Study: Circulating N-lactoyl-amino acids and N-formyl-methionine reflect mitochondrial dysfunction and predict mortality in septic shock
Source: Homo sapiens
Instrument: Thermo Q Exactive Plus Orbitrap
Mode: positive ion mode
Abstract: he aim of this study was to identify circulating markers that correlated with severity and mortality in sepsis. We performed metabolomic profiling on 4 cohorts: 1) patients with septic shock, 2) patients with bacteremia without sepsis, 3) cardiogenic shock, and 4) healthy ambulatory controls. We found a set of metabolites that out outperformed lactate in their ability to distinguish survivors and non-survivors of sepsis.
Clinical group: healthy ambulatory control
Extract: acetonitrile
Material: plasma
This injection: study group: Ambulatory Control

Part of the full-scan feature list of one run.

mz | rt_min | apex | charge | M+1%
673.353 | 4.15 | 5.0e4 | - | -
112.087 | 4.15 | 3.6e4 | - | -
117.102 | 4.15 | 3.0e4 | - | -
71.060 | 4.17 | 3.6e5 | - | -
171.062 | 4.17 | 2.2e5 | - | -
450.269 | 4.17 | 2.0e5 | - | -
646.415 | 4.17 | 1.4e5 | - | -
447.259 | 4.17 | 1.2e5 | - | -
226.024 | 4.17 | 9.3e4 | - | -
651.370 | 4.17 | 8.9e4 | - | -
508.311 | 4.17 | 8.5e4 | - | -
270.005 | 4.17 | 4.0e4 | - | -
85.051 | 4.19 | 8.0e5 | - | -
256.118 | 4.19 | 3.9e5 | 1 | 12
295.187 | 4.19 | 3.3e5 | - | -
154.050 | 4.19 | 2.7e5 | - | -
247.187 | 4.19 | 1.7e5 | - | -
154.061 | 4.19 | 1.3e5 | - | -
135.003 | 4.19 | 1.2e5 | - | -
268.008 | 4.19 | 1.0e5 | - | -
138.013 | 4.19 | 7.1e4 | - | -
133.060 | 4.21 | 1.1e5 | - | -
326.145 | 4.21 | 8.6e4 | - | -
361.165 | 4.21 | 8.4e4 | - | -
256.096 | 4.21 | 6.1e4 | - | -
173.092 | 4.21 | 5.6e4 | - | -
513.266 | 4.21 | 4.1e4 | - | -
112.112 | 4.21 | 2.9e4 | - | -
234.024 | 4.23 | 1.3e5 | - | -
297.183 | 4.23 | 1.1e5 | - | -
130.121 | 4.23 | 1.1e5 | - | -
223.020 | 4.23 | 1.0e5 | - | -
153.066 | 4.23 | 5.5e4 | - | -
363.126 | 4.23 | 5.5e4 | - | -
693.360 | 4.23 | 5.2e4 | - | -
210.079 | 4.23 | 4.3e4 | - | -
293.980 | 4.23 | 4.3e4 | - | -
538.191 | 4.23 | 3.9e4 | - | -
95.086 | 4.23 | 3.5e4 | - | -
115.086 | 4.25 | 2.7e5 | - | -
87.093 | 4.25 | 2.0e5 | - | -
191.081 | 4.25 | 2.0e5 | - | -
329.142 | 4.25 | 1.2e5 | - | -
75.031 | 4.25 | 5.9e4 | - | -
358.207 | 4.25 | 5.8e4 | - | -
291.983 | 4.25 | 5.5e4 | - | -
787.601 | 4.25 | 5.1e4 | - | -
170.081 | 4.25 | 3.7e4 | - | -
146.117 | 4.27 | 3.0e5 | - | -
760.582 | 4.27 | 8.7e4 | - | -
188.092 | 4.27 | 7.2e4 | - | -
531.149 | 4.27 | 7.1e4 | - | -
672.357 | 4.27 | 4.4e4 | - | -
808.582 | 4.27 | 3.7e4 | - | -
811.601 | 4.27 | 3.6e4 | - | -
257.074 | 4.29 | 7.0e5 | 1 | 9
176.029 | 4.29 | 4.3e5 | - | -
133.099 | 4.29 | 3.9e5 | 1 | 14
273.048 | 4.29 | 2.5e5 | - | -
132.052 | 4.29 | 2.0e5 | - | -
132.119 | 4.29 | 1.6e5 | - | -
181.046 | 4.29 | 1.4e5 | - | -
242.051 | 4.29 | 1.3e5 | - | -
493.082 | 4.29 | 9.6e4 | - | -
132.066 | 4.29 | 9.2e4 | - | -
371.032 | 4.29 | 8.5e4 | - | -
264.033 | 4.29 | 7.8e4 | - | -
93.065 | 4.29 | 4.6e4 | - | -
150.091 | 4.29 | 3.6e4 | - | -
115.087 | 4.31 | 7.1e5 | - | -
137.068 | 4.31 | 2.5e5 | - | -
192.102 | 4.31 | 1.5e5 | - | -
103.050 | 4.31 | 1.1e5 | - | -
90.055 | 4.31 | 1.0e5 | - | -
640.368 | 4.31 | 9.8e4 | 1 | 37
217.068 | 4.31 | 8.6e4 | - | -
153.090 | 4.31 | 6.5e4 | - | -
180.102 | 4.31 | 4.7e4 | - | -
174.112 | 4.31 | 4.6e4 | - | -
93.021 | 4.31 | 4.2e4 | - | -
255.123 | 4.31 | 3.9e4 | - | -
255.134 | 4.31 | 3.9e4 | - | -
200.092 | 4.31 | 3.7e4 | - | -
209.128 | 4.31 | 2.9e4 | - | -
147.047 | 4.33 | 4.7e5 | - | -
187.057 | 4.33 | 4.3e5 | - | -
263.139 | 4.33 | 3.9e5 | 1 | 15
289.040 | 4.33 | 3.4e5 | - | -
283.032 | 4.33 | 2.5e5 | - | -
164.074 | 4.33 | 2.0e5 | - | -
245.077 | 4.33 | 1.7e5 | - | -
223.108 | 4.33 | 1.3e5 | - | -
277.104 | 4.33 | 1.1e5 | - | -
189.123 | 4.33 | 6.2e4 | - | -
558.290 | 4.33 | 6.0e4 | 1 | 48
209.056 | 4.33 | 5.8e4 | - | -
240.084 | 4.33 | 5.7e4 | - | -
155.045 | 4.33 | 4.6e4 | - | -
305.014 | 4.33 | 4.5e4 | - | -
286.114 | 4.33 | 4.4e4 | - | -
404.957 | 4.33 | 3.9e4 | - | -
563.245 | 4.33 | 3.8e4 | - | -
265.043 | 4.33 | 3.6e4 | - | -
638.355 | 4.33 | 3.5e4 | - | -
70.065 | 4.33 | 3.5e4 | - | -
436.254 | 4.33 | 3.2e4 | - | -
276.180 | 4.35 | 7.7e5 | 1 | 14
96.081 | 4.35 | 2.0e5 | - | -
473.063 | 4.35 | 2.0e5 | - | -
495.045 | 4.35 | 1.1e5 | - | -
200.139 | 4.35 | 7.9e4 | - | -
264.082 | 4.35 | 7.6e4 | - | -
160.043 | 4.35 | 7.2e4 | - | -
215.064 | 4.35 | 5.7e4 | - | -
546.254 | 4.35 | 4.9e4 | - | -
492.957 | 4.35 | 4.8e4 | - | -
288.180 | 4.35 | 4.8e4 | - | -
203.116 | 4.35 | 4.4e4 | - | -
164.070 | 4.35 | 4.0e4 | - | -
101.035 | 4.35 | 3.7e4 | - | -
224.100 | 4.35 | 3.5e4 | - | -
178.035 | 4.35 | 3.4e4 | - | -
381.105 | 4.35 | 3.3e4 | - | -
428.991 | 4.35 | 3.2e4 | - | -
170.092 | 4.35 | 3.0e4 | - | -
413.017 | 4.37 | 2.1e5 | 1 | 13
258.073 | 4.37 | 2.0e5 | - | -
434.999 | 4.37 | 7.8e4 | - | -
244.968 | 4.37 | 3.3e4 | - | -
159.113 | 4.39 | 4.3e5 | 1 | 8
268.090 | 4.39 | 1.1e5 | - | -
182.080 | 4.39 | 8.1e4 | - | -
637.355 | 4.39 | 6.3e4 | - | -
632.400 | 4.39 | 6.0e4 | - | -
304.161 | 4.39 | 5.7e4 | - | -
202.108 | 4.39 | 5.7e4 | - | -
180.086 | 4.39 | 5.6e4 | - | -
223.169 | 4.39 | 5.6e4 | - | -
261.109 | 4.39 | 4.8e4 | - | -
403.320 | 4.39 | 4.3e4 | - | -
209.102 | 4.39 | 4.1e4 | - | -
615.374 | 4.39 | 3.8e4 | - | -
157.097 | 4.39 | 3.6e4 | - | -
176.037 | 4.39 | 3.3e4 | - | -
272.134 | 4.39 | 3.1e4 | - | -
127.039 | 4.39 | 3.0e4 | - | -
385.309 | 4.39 | 2.9e4 | - | -
253.100 | 4.39 | 2.9e4 | - | -
659.336 | 4.39 | 2.8e4 | - | -
100.076 | 4.41 | 7.9e5 | 1 | 6
293.063 | 4.41 | 2.8e5 | - | -
160.097 | 4.41 | 2.5e5 | - | -
228.994 | 4.41 | 2.2e5 | - | -
305.086 | 4.41 | 2.2e5 | - | -
327.068 | 4.41 | 1.7e5 | - | -
243.134 | 4.41 | 8.0e4 | - | -
129.055 | 4.41 | 7.6e4 | - | -
468.134 | 4.41 | 4.4e4 | - | -
335.048 | 4.41 | 3.6e4 | - | -
439.193 | 4.41 | 3.0e4 | - | -
397.079 | 4.41 | 3.0e4 | - | -
243.074 | 4.43 | 2.9e5 | - | -
430.066 | 4.43 | 2.7e5 | 1 | 20
171.113 | 4.43 | 2.3e5 | - | -
140.037 | 4.43 | 1.9e5 | - | -
130.081 | 4.43 | 1.7e5 | - | -
466.137 | 4.43 | 1.3e5 | - | -
124.076 | 4.43 | 1.2e5 | - | -
184.001 | 4.43 | 1.1e5 | - | -
173.128 | 4.43 | 1.1e5 | - | -
386.202 | 4.43 | 9.0e4 | - | -
265.056 | 4.43 | 8.3e4 | - | -
162.020 | 4.43 | 8.1e4 | - | -
329.142 | 4.43 | 7.4e4 | - | -
175.086 | 4.43 | 7.0e4 | - | -
382.070 | 4.43 | 6.3e4 | - | -
344.911 | 4.43 | 5.8e4 | - | -
274.165 | 4.43 | 5.5e4 | - | -
135.044 | 4.43 | 4.6e4 | - | -
145.076 | 4.43 | 4.5e4 | - | -
446.040 | 4.43 | 4.5e4 | - | -
348.238 | 4.43 | 4.4e4 | - | -
418.047 | 4.43 | 3.9e4 | - | -
346.908 | 4.43 | 3.8e4 | - | -
259.069 | 4.43 | 3.6e4 | - | -
279.134 | 4.43 | 3.5e4 | - | -
158.129 | 4.43 | 3.5e4 | - | -
162.112 | 4.43 | 3.2e4 | - | -
80.049 | 4.45 | 6.2e5 | 1 | 8
220.108 | 4.45 | 3.1e5 | 1 | 13
199.063 | 4.45 | 3.0e5 | - | -
194.118 | 4.45 | 2.6e5 | - | -
87.093 | 4.45 | 2.5e5 | - | -
221.045 | 4.45 | 2.0e5 | - | -
215.103 | 4.45 | 1.6e5 | - | -
234.024 | 4.45 | 1.5e5 | - | -
782.568 | 4.45 | 1.4e5 | 1 | 46
131.083 | 4.45 | 1.3e5 | - | -
337.142 | 4.45 | 1.1e5 | - | -
158.081 | 4.45 | 1.1e5 | - | -
